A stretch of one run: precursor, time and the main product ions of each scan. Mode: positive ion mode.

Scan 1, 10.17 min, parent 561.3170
84.0437 Th / 0.05; 87.0439 Th / 0.04; 225.1209 Th / 0.04; 281.2899 Th / 0.09; 282.2834 Th / 0.04; 303.0685 Th / 0.04; 365.1978 Th / 0.06; 393.2621 Th / 0.04;
419.0126 Th / 0.04; 421.3365 Th / 0.05; 490.2173 Th / 0.04; 514.9858 Th / 0.07; 516.3282 Th / 0.04; 557.7319 Th / 0.04; 559.2921 Th / 0.04; 559.3807 Th / 1.00;
559.5190 Th / 0.33; 561.3251 Th / 0.92

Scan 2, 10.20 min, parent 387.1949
80.9503 Th / 0.06; 148.9273 Th / 0.03; 216.9205 Th / 0.03; 239.1694 Th / 0.07; 283.1533 Th / 0.10; 299.0637 Th / 0.05; 320.8618 Th / 0.05; 341.1889 Th / 0.03;
345.1984 Th / 0.04; 352.2827 Th / 0.04; 385.2497 Th / 0.27; 385.3258 Th / 0.03; 387.1965 Th / 1.00

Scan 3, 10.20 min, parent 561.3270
255.1361 Th / 0.03; 281.2563 Th / 0.05; 310.3157 Th / 0.06; 359.2042 Th / 0.04; 386.9858 Th / 0.03; 403.2796 Th / 0.03; 416.2272 Th / 0.03; 422.9935 Th / 0.05;
447.1637 Th / 0.03; 476.9845 Th / 0.03; 494.6824 Th / 0.04; 505.2097 Th / 0.03; 515.3196 Th / 0.05; 557.3481 Th / 0.03; 559.2211 Th / 0.04; 559.3821 Th / 0.61;
559.5163 Th / 0.54; 561.3239 Th / 1.00

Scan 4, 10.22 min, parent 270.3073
104.0243 Th / 0.65; 131.0633 Th / 0.81; 150.9989 Th / 0.78; 168.1773 Th / 0.62; 190.1183 Th / 0.57; 203.0267 Th / 0.57; 254.1642 Th / 1.00; 268.2627 Th / 0.97

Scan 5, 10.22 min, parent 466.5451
80.9483 Th / 0.79; 81.0691 Th / 1.00; 105.9036 Th / 0.97; 121.0940 Th / 0.71; 127.1471 Th / 0.77; 135.1165 Th / 0.62; 189.0121 Th / 0.62; 238.0251 Th / 0.94;
240.1577 Th / 0.71; 325.2362 Th / 0.91; 329.0730 Th / 0.62; 338.1876 Th / 0.77; 352.9629 Th / 0.82; 363.0008 Th / 0.62; 367.2359 Th / 0.62; 423.2657 Th / 0.94;
464.2676 Th / 0.71; 464.4750 Th / 0.91

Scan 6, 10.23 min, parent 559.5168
87.0434 Th / 0.15; 117.0932 Th / 0.13; 198.0122 Th / 0.08; 203.1252 Th / 0.11; 260.9250 Th / 0.08; 270.0913 Th / 0.07; 388.9922 Th / 0.08; 513.3605 Th / 0.09;
513.4214 Th / 0.08; 515.3182 Th / 0.24; 518.0266 Th / 0.09; 518.9827 Th / 0.08; 556.3644 Th / 0.27; 556.4302 Th / 0.13; 556.5430 Th / 0.09; 557.3798 Th / 0.11;
557.5784 Th / 0.15; 559.5164 Th / 1.00

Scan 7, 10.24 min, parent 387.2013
132.9889 Th / 0.04; 283.1601 Th / 0.06; 303.1671 Th / 0.06; 339.3467 Th / 0.06; 341.1949 Th / 0.16; 342.2092 Th / 0.09; 349.2154 Th / 0.07; 370.9792 Th / 0.04;
385.2630 Th / 0.17; 387.1957 Th / 1.00

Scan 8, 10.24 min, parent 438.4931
79.0528 Th / 0.07; 87.0479 Th / 0.07; 97.0953 Th / 0.05; 98.9841 Th / 0.08; 146.0943 Th / 0.04; 184.1908 Th / 0.06; 188.9125 Th / 0.04; 200.9757 Th / 0.05;
285.9452 Th / 0.05; 316.1742 Th / 0.03; 381.1328 Th / 0.04; 383.0055 Th / 0.04; 398.9795 Th / 0.04; 421.0593 Th / 0.06; 436.3077 Th / 0.07; 436.9740 Th / 0.04;
438.4994 Th / 1.00

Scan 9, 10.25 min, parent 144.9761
121.9661 Th / 1.00; 131.9612 Th / 0.15

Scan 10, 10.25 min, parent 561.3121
240.1242 Th / 0.07; 256.1842 Th / 0.07; 282.2855 Th / 0.12; 289.1884 Th / 0.05; 303.1141 Th / 0.05; 309.3280 Th / 0.05; 310.3218 Th / 0.10; 315.3730 Th / 0.07;
327.3445 Th / 0.05; 491.0306 Th / 0.05; 496.0072 Th / 0.06; 515.3192 Th / 0.21; 518.3188 Th / 0.06; 553.6270 Th / 0.06; 558.6545 Th / 0.06; 559.1650 Th / 0.08;
559.3795 Th / 1.00; 559.5228 Th / 0.61

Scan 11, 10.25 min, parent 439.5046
77.0626 Th / 0.12; 87.0446 Th / 0.24; 115.0739 Th / 0.12; 183.1830 Th / 0.10; 233.1772 Th / 0.08; 242.2751 Th / 0.10; 243.2710 Th / 0.13; 279.1227 Th / 0.09;
369.3015 Th / 0.11; 369.9930 Th / 0.14; 378.1653 Th / 0.12; 379.0394 Th / 0.14; 379.2006 Th / 0.11; 379.2936 Th / 0.17; 402.2477 Th / 0.09; 437.1932 Th / 0.55;
437.2314 Th / 0.76; 439.5068 Th / 1.00

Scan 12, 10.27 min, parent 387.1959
163.1493 Th / 0.05; 251.0196 Th / 0.06; 283.1520 Th / 0.04; 323.0089 Th / 0.05; 323.9589 Th / 0.08; 325.3313 Th / 0.06; 329.9865 Th / 0.04; 341.1924 Th / 0.11;
385.2639 Th / 0.35; 385.2880 Th / 0.30; 385.3339 Th / 0.06; 387.2011 Th / 1.00

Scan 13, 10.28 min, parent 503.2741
133.0798 Th / 0.29; 178.9689 Th / 0.21; 190.8750 Th / 0.26; 255.1187 Th / 0.28; 375.1601 Th / 0.28; 399.2301 Th / 0.43; 425.2823 Th / 0.30; 437.1721 Th / 0.21;
437.2433 Th / 0.20; 438.2276 Th / 0.26; 441.3123 Th / 0.21; 475.2950 Th / 0.34; 498.3822 Th / 0.28; 500.2503 Th / 0.32; 501.0007 Th / 0.29; 501.0447 Th / 0.24;
501.3136 Th / 1.00; 501.7594 Th / 0.21

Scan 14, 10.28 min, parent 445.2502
252.0694 Th / 0.20; 277.0632 Th / 0.35; 278.1193 Th / 0.17; 298.1923 Th / 0.19; 309.1347 Th / 0.24; 353.2321 Th / 0.22; 373.7782 Th / 0.28; 377.1687 Th / 0.24;
391.2949 Th / 0.29; 399.2338 Th / 1.00; 443.2572 Th / 0.30; 443.2942 Th / 0.32; 443.3350 Th / 0.88

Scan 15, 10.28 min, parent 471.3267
126.0763 Th / 0.05; 190.8968 Th / 0.05; 197.1183 Th / 0.05; 233.2344 Th / 0.05; 299.1590 Th / 0.03; 336.1765 Th / 0.05; 336.3669 Th / 0.05; 391.0056 Th / 0.06;
421.2848 Th / 0.04; 424.3656 Th / 0.04; 468.2019 Th / 0.04; 468.5473 Th / 0.04; 468.9948 Th / 0.06; 469.3201 Th / 0.04; 469.4098 Th / 0.04; 469.7347 Th / 0.04;
471.3315 Th / 1.00

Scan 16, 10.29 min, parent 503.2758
83.0863 Th / 0.36; 175.9509 Th / 0.51; 263.0962 Th / 0.28; 337.0046 Th / 0.65; 387.2426 Th / 0.51; 400.2444 Th / 0.68; 411.2871 Th / 0.49; 422.9862 Th / 0.35;
436.9693 Th / 0.57; 437.1954 Th / 0.61; 438.1791 Th / 0.47; 457.2760 Th / 1.00; 458.2798 Th / 0.34; 461.0317 Th / 0.30; 471.1763 Th / 0.38; 477.8246 Th / 0.34;
501.3364 Th / 0.81; 501.3666 Th / 0.84

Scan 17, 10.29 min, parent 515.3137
87.0434 Th / 0.39; 229.2142 Th / 0.38; 256.2659 Th / 1.00; 287.1589 Th / 0.43; 295.1563 Th / 0.33; 350.9837 Th / 0.45; 365.0017 Th / 0.49; 381.2286 Th / 0.36;
381.7888 Th / 0.42; 426.1822 Th / 0.30; 446.9923 Th / 0.41; 449.0137 Th / 0.43; 470.3264 Th / 0.45; 471.2962 Th / 0.38; 476.4963 Th / 0.42; 513.1696 Th / 0.29;
513.5106 Th / 0.88; 513.6530 Th / 0.26

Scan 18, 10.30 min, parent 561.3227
132.1031 Th / 0.03; 261.1342 Th / 0.04; 264.8165 Th / 0.03; 287.8666 Th / 0.03; 310.3184 Th / 0.06; 362.3252 Th / 0.03; 414.9857 Th / 0.06; 480.8198 Th / 0.04;
485.5593 Th / 0.05; 515.2704 Th / 0.04; 515.3238 Th / 0.09; 516.3110 Th / 0.04; 533.3319 Th / 0.04; 546.5071 Th / 0.03; 559.3062 Th / 0.04; 559.3792 Th / 0.60;
559.5140 Th / 0.53; 561.3216 Th / 1.00

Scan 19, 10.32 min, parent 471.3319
95.0826 Th / 0.06; 122.1033 Th / 0.07; 137.1336 Th / 0.04; 147.1154 Th / 0.04; 157.1041 Th / 0.04; 183.8779 Th / 0.04; 188.8950 Th / 0.06; 213.0493 Th / 0.04;
273.0971 Th / 0.04; 300.9790 Th / 0.06; 326.8225 Th / 0.04; 336.8277 Th / 0.05; 450.9688 Th / 0.04; 468.4836 Th / 0.06; 469.3021 Th / 0.05; 469.4249 Th / 0.08;
469.5224 Th / 0.07; 471.3263 Th / 1.00

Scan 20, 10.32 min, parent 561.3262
81.0711 Th / 0.04; 97.8660 Th / 0.04; 140.0497 Th / 0.06; 229.0472 Th / 0.04; 266.0863 Th / 0.03; 282.2743 Th / 0.04; 310.3154 Th / 0.04; 342.2070 Th / 0.03;
399.2458 Th / 0.03; 429.2350 Th / 0.04; 445.2231 Th / 0.03; 501.3629 Th / 0.03; 515.3290 Th / 0.10; 516.3152 Th / 0.06; 559.2883 Th / 0.03; 559.3793 Th / 0.67;
559.5171 Th / 0.52; 561.3256 Th / 1.00

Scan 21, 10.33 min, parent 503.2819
111.0088 Th / 0.03; 139.0717 Th / 0.04; 168.0752 Th / 0.03; 241.1088 Th / 0.03; 331.1985 Th / 0.03; 335.9980 Th / 0.04; 347.2815 Th / 0.03; 366.9852 Th / 0.03;
427.0931 Th / 0.03; 438.2038 Th / 0.03; 439.9608 Th / 0.02; 457.2746 Th / 0.09; 458.2947 Th / 0.03; 464.9516 Th / 0.02; 482.9980 Th / 0.03; 501.3019 Th / 0.03;
501.3566 Th / 0.13; 503.2829 Th / 1.00

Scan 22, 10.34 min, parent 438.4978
87.0450 Th / 0.09; 90.9825 Th / 0.05; 98.9837 Th / 0.03; 107.0844 Th / 0.05; 135.0081 Th / 0.03; 149.1372 Th / 0.03; 177.1592 Th / 0.04; 178.1514 Th / 0.04;
241.1832 Th / 0.06; 327.0096 Th / 0.05; 373.2362 Th / 0.04; 379.2093 Th / 0.04; 394.3022 Th / 0.04; 403.3677 Th / 0.08; 435.3809 Th / 0.04; 436.4836 Th / 0.05;
436.5184 Th / 0.04; 438.5023 Th / 1.00

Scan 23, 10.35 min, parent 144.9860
85.0382 Th / 0.03; 121.9669 Th / 1.00; 131.9587 Th / 0.16; 144.9836 Th / 0.30

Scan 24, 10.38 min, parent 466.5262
86.1059 Th / 0.85; 98.9125 Th / 0.73; 142.1586 Th / 0.63; 149.1233 Th / 0.49; 161.0872 Th / 0.71; 172.9713 Th / 0.59; 173.0948 Th / 0.81; 182.1673 Th / 0.66;
239.1481 Th / 0.56; 242.2904 Th / 0.51; 267.1461 Th / 1.00; 273.2434 Th / 0.61; 354.7992 Th / 0.66; 365.2012 Th / 0.51; 400.9784 Th / 0.56; 419.2032 Th / 0.56;
421.3568 Th / 0.61; 464.5110 Th / 0.71

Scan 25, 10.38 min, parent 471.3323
222.9759 Th / 0.04; 240.9770 Th / 0.07; 254.9766 Th / 0.03; 268.9818 Th / 0.04; 303.8868 Th / 0.03; 304.9729 Th / 0.05; 318.7859 Th / 0.04; 337.0864 Th / 0.04;
405.2061 Th / 0.03; 409.2220 Th / 0.05; 424.3335 Th / 0.03; 427.2597 Th / 0.03; 468.3917 Th / 0.05; 468.4159 Th / 0.05; 468.5453 Th / 0.11; 469.1956 Th / 0.03;
469.3347 Th / 0.08; 471.3275 Th / 1.00

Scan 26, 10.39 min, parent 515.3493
173.0050 Th / 0.03; 214.0169 Th / 0.03; 266.7947 Th / 0.04; 298.9032 Th / 0.04; 327.1867 Th / 0.03; 327.2024 Th / 0.05; 379.1992 Th / 0.04; 411.2780 Th / 0.07;
445.2425 Th / 0.05; 453.1005 Th / 0.04; 469.3409 Th / 0.09; 489.8051 Th / 0.05; 511.8738 Th / 0.04; 512.3774 Th / 0.07; 513.3536 Th / 0.08; 513.4157 Th / 0.03;
513.5033 Th / 0.03; 515.3563 Th / 1.00

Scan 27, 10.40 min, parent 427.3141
90.9770 Th / 1.00; 106.9483 Th / 0.31; 122.9848 Th / 0.31; 171.1393 Th / 0.46; 198.2428 Th / 0.36; 226.8783 Th / 0.44; 226.9530 Th / 0.34; 243.0233 Th / 0.33;
256.8991 Th / 0.41; 285.0199 Th / 0.28; 349.1170 Th / 0.54; 379.1144 Th / 0.39; 381.2649 Th / 0.30; 381.2991 Th / 0.31; 422.2040 Th / 0.36; 424.2873 Th / 0.34;
424.6929 Th / 0.61; 425.1674 Th / 0.48

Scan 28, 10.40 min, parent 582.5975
80.9478 Th / 0.07; 106.9194 Th / 0.08; 133.0835 Th / 0.06; 242.2919 Th / 0.14; 275.1555 Th / 0.08; 281.2855 Th / 0.09; 282.2789 Th / 1.00; 283.2801 Th / 0.09;
299.3064 Th / 0.40; 300.3117 Th / 0.11; 310.2881 Th / 0.08; 321.2361 Th / 0.06; 512.0555 Th / 0.06; 537.5355 Th / 0.85; 538.5352 Th / 0.15; 579.8959 Th / 0.11;
580.3857 Th / 0.11; 580.8998 Th / 0.07

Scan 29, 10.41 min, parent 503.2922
133.0858 Th / 0.20; 139.0378 Th / 0.26; 158.9705 Th / 0.46; 159.0044 Th / 0.20; 226.1528 Th / 0.20; 238.9761 Th / 0.24; 319.1225 Th / 0.28; 327.3251 Th / 0.18;
342.2201 Th / 0.20; 399.2488 Th / 0.44; 400.8304 Th / 0.17; 431.3728 Th / 0.26; 433.9615 Th / 0.18; 438.1993 Th / 0.25; 457.2734 Th / 1.00; 458.2782 Th / 0.27;
495.2936 Th / 0.32; 501.2811 Th / 0.19

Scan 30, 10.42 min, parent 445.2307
107.9624 Th / 0.11; 184.0796 Th / 0.15; 274.8853 Th / 0.16; 341.1990 Th / 0.13; 342.2019 Th / 0.12; 399.2370 Th / 0.16; 442.2769 Th / 0.15; 443.2932 Th / 1.00;
443.3420 Th / 0.34

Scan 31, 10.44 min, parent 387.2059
87.0446 Th / 0.20; 87.1026 Th / 0.22; 207.0616 Th / 0.20; 219.0022 Th / 0.16; 219.0585 Th / 0.20; 283.1518 Th / 0.20; 340.3452 Th / 0.17; 341.1968 Th / 0.83;
385.2607 Th / 1.00

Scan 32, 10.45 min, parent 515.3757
88.0718 Th / 0.29; 117.9607 Th / 0.46; 133.0854 Th / 0.37; 171.1188 Th / 0.38; 283.2650 Th / 0.38; 302.9935 Th / 0.38; 345.0087 Th / 0.44; 408.9862 Th / 0.35;
419.2437 Th / 0.62; 428.0251 Th / 0.32; 469.3065 Th / 0.44; 471.3246 Th / 0.40; 479.7510 Th / 0.43; 512.4069 Th / 0.35; 512.5517 Th / 0.40; 513.2650 Th / 0.32;
513.3368 Th / 1.00; 513.3856 Th / 0.46

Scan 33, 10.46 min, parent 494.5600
87.0440 Th / 0.03; 90.9779 Th / 0.03; 175.1491 Th / 0.04; 203.1257 Th / 0.03; 295.8154 Th / 0.04; 354.8181 Th / 0.03; 357.1771 Th / 0.07; 377.1976 Th / 0.03;
386.9771 Th / 0.03; 399.0464 Th / 0.04; 435.3089 Th / 0.04; 437.1983 Th / 0.03; 454.9702 Th / 0.03; 471.8250 Th / 0.03; 473.2671 Th / 0.03; 489.8136 Th / 0.03;
492.5536 Th / 0.06; 494.5652 Th / 1.00

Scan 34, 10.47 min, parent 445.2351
131.0859 Th / 0.03; 179.1651 Th / 0.05; 183.0592 Th / 0.04; 261.1254 Th / 0.04; 278.9844 Th / 0.03; 307.1450 Th / 0.04; 341.1921 Th / 0.05; 359.0237 Th / 0.04;
383.2153 Th / 0.04; 389.3186 Th / 0.03; 399.2462 Th / 0.07; 400.2406 Th / 0.05; 418.9690 Th / 0.04; 443.0379 Th / 0.03; 443.2325 Th / 0.06; 443.2934 Th / 0.14;
443.3333 Th / 0.18; 445.2390 Th / 1.00

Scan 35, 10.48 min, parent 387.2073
123.0451 Th / 0.36; 197.9776 Th / 0.21; 263.1450 Th / 0.23; 283.1600 Th / 0.35; 313.3274 Th / 0.19; 341.1896 Th / 0.55; 371.2210 Th / 0.32; 385.2573 Th / 1.00

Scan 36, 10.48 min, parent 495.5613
111.1142 Th / 0.48; 135.1178 Th / 0.67; 176.1483 Th / 0.72; 184.8908 Th / 0.52; 239.1648 Th / 0.65; 250.1909 Th / 0.65; 257.9347 Th / 0.46; 326.8714 Th / 0.46;
375.2134 Th / 0.46; 415.9801 Th / 0.72; 437.1983 Th / 0.83; 438.1953 Th / 0.61; 470.4290 Th / 0.54; 470.9769 Th / 0.50; 488.3179 Th / 0.57; 492.3890 Th / 0.61;
492.5298 Th / 0.48; 493.2292 Th / 1.00

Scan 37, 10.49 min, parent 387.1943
84.0538 Th / 0.02; 87.0414 Th / 0.02; 103.0377 Th / 0.02; 117.9577 Th / 0.02; 168.0250 Th / 0.02; 192.1024 Th / 0.02; 300.1429 Th / 0.02; 304.9788 Th / 0.02;
314.9984 Th / 0.02; 321.1379 Th / 0.02; 328.9786 Th / 0.02; 339.3272 Th / 0.02; 341.1933 Th / 0.03; 342.1966 Th / 0.04; 343.2076 Th / 0.02; 371.2218 Th / 0.03;
385.2553 Th / 0.20; 387.1989 Th / 1.00

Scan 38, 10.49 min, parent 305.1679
80.9458 Th / 1.00; 168.0330 Th / 0.58; 201.9236 Th / 0.34; 223.9637 Th / 0.52; 236.9944 Th / 0.41; 303.1433 Th / 0.44

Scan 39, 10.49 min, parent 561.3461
559.3803 Th / 0.16; 559.5182 Th / 1.00

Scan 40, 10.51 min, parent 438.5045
87.0444 Th / 0.05; 91.0202 Th / 0.06; 173.1295 Th / 0.06; 177.1624 Th / 0.05; 178.1844 Th / 0.05; 186.2113 Th / 0.05; 187.2236 Th / 0.06; 191.0272 Th / 0.05;
259.1501 Th / 0.06; 302.0918 Th / 0.08; 312.0026 Th / 0.05; 326.9086 Th / 0.07; 379.2165 Th / 0.05; 398.9973 Th / 0.05; 401.0096 Th / 0.10; 438.5050 Th / 1.00

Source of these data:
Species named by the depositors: Homo sapiens
MS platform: maXis
Study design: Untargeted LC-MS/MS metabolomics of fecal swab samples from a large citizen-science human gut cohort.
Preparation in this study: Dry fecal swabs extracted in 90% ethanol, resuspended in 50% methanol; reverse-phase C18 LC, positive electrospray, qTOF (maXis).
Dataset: AmericanGut3K dataset
Tags: Fecal
MassIVE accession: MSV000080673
